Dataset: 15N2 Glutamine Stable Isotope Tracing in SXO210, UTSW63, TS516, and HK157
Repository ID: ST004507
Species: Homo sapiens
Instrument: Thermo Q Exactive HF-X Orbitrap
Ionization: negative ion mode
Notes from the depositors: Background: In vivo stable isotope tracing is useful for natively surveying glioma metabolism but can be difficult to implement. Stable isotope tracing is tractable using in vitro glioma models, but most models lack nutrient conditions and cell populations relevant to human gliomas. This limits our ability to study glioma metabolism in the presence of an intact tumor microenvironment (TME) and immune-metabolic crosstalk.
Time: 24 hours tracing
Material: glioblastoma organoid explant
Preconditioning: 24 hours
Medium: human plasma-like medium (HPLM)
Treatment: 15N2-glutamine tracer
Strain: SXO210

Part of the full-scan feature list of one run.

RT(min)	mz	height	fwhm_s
13.52	119.038	4.3e4	16
13.54	137.940	3.3e5	111
13.54	225.243	1.9e5	16
13.54	125.900	1.8e5	33
13.54	196.065	9.5e4	9
13.54	224.165	7.0e4	32
13.54	251.947	5.3e4	39
13.54	233.155	5.3e4	44
13.54	113.061	3.9e4	6
13.56	167.026	3.1e5	99
13.56	166.063	9.6e4	7
13.56	257.925	7.0e4	32
13.56	242.176	6.7e4	45
13.56	123.009	6.6e4	43
13.56	129.031	6.2e4	14
13.56	215.980	5.2e4	14
13.56	156.066	5.0e4	12
13.58	339.200	1.3e5	85
13.58	237.124	5.8e4	44
13.58	80.917	5.6e4	8
13.58	199.134	5.3e4	36
13.58	168.050	4.0e4	14
13.58	88.988	3.8e4	27
13.60	353.028	1.3e5	20
13.60	292.946	6.9e4	43
13.60	123.036	6.5e4	53
13.60	265.944	6.4e4	28
13.60	234.976	5.8e4	38
13.60	140.035	5.5e4	50
13.60	257.240	4.2e4	9
13.60	238.870	3.8e4	17
13.62	270.101	6.0e5	114
13.62	87.045	4.7e5	130
13.62	77.040	2.4e5	8
13.62	220.944	1.6e5	91
13.62	143.108	1.5e5	15
13.62	118.992	9.8e4	16
13.62	196.983	9.4e4	12
13.62	174.962	4.9e4	12
13.62	380.953	4.6e4	17
